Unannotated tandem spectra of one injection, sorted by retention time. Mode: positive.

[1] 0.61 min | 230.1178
(172.073,4), (182.058,4), (200.070,40), (201.073,7), (214.084,5), (215.094,100), (216.096,17), (230.119,58)

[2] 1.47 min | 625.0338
(393.971,2), (455.987,2), (475.993,2), (477.990,4), (540.005,11), (558.016,4), (622.029,100), (623.032,18)

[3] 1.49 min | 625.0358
(393.971,3), (455.987,2), (475.992,3), (477.989,4), (540.006,11), (558.017,4), (622.029,100), (623.032,17)

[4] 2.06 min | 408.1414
(144.036,16), (166.046,31), (194.078,12), (195.086,22), (204.063,13), (217.070,36), (232.073,88), (241.077,100), (287.069,15), (320.106,28)

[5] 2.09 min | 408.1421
(144.036,19), (166.044,19), (194.079,17), (195.087,17), (204.061,24), (217.069,46), (223.066,18), (232.072,91), (241.077,100), (320.106,35)

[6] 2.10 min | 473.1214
(84.959,38), (163.039,7), (195.089,13), (232.065,5), (279.038,18), (287.066,6), (297.051,38), (298.055,7), (315.061,100), (316.067,11)

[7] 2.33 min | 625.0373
(393.970,3), (455.988,2), (475.994,3), (477.988,5), (540.006,11), (558.018,4), (622.029,100), (623.032,18)

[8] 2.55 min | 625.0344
(393.971,2), (455.988,2), (475.995,3), (477.990,5), (540.006,12), (558.015,4), (622.029,100), (623.032,17)

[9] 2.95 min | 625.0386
(393.970,2), (455.987,2), (475.993,3), (477.989,4), (540.006,10), (558.017,4), (622.029,100), (623.032,17)

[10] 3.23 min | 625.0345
(393.972,2), (455.987,2), (475.992,2), (477.989,4), (540.007,12), (558.016,4), (622.029,100), (623.032,18)

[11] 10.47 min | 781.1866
(184.072,5), (781.187,100)

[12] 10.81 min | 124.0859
(80.947,14), (90.976,41), (121.965,23), (124.086,100)

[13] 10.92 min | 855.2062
(853.724,14), (854.747,5), (855.205,100)

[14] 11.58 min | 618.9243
(237.985,14), (393.972,18), (413.969,16), (415.947,14), (455.989,25), (475.992,24), (477.984,67), (540.006,100), (558.016,39), (616.595,17)

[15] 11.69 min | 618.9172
(331.949,13), (393.968,21), (415.983,13), (455.984,22), (475.993,21), (477.989,51), (540.005,100), (558.017,17), (615.573,14), (616.587,13)

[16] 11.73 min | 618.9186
(152.964,17), (331.955,22), (393.971,20), (415.967,17), (475.985,17), (477.991,24), (540.005,100), (541.013,16), (558.012,15), (615.576,16)

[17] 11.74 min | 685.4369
(683.431,1), (685.437,100)

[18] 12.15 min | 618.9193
(368.958,12), (436.938,10), (455.977,11), (477.989,22), (540.008,46), (558.018,16), (615.582,100), (616.584,69)

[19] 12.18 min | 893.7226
(319.226,8), (613.496,4), (893.723,100)

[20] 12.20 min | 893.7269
(319.224,14), (541.939,4), (615.489,6), (637.488,9), (638.484,6), (893.724,100)

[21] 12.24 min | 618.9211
(195.973,18), (368.951,22), (393.971,28), (455.989,22), (475.991,41), (477.991,54), (540.008,100), (558.012,45), (615.577,83), (616.586,58)

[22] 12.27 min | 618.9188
(333.950,19), (393.977,33), (408.950,23), (413.973,19), (475.993,29), (477.991,42), (540.004,100), (558.017,56), (615.580,89), (616.586,100)

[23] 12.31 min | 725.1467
(317.878,5), (325.956,5), (685.437,13), (709.814,5), (710.148,9), (710.487,6), (725.146,100)

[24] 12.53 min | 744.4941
(728.824,12), (729.494,7), (741.988,5), (744.495,100)

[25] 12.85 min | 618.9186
(368.945,18), (413.974,31), (415.969,23), (455.992,36), (475.993,29), (477.990,52), (540.006,100), (558.015,70), (615.581,64), (616.583,38)

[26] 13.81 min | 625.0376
(393.971,3), (455.987,2), (475.993,3), (477.988,5), (540.006,11), (558.015,4), (622.029,100), (623.032,17)

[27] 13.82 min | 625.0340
(393.970,2), (413.977,2), (455.987,2), (475.994,3), (477.989,5), (540.006,12), (558.016,5), (622.029,100), (623.032,18)

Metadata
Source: Coffea arabica
MS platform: maXis
Method: C18 reverse phase UHPLC, maXis Impact HD, ESI positive
Extract: ethanol-water (19:1)
Caffeine: caffeinated
Latitude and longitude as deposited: 32.87 N, 117.23 W
Material: solid coffee (ground or whole beans)
Project: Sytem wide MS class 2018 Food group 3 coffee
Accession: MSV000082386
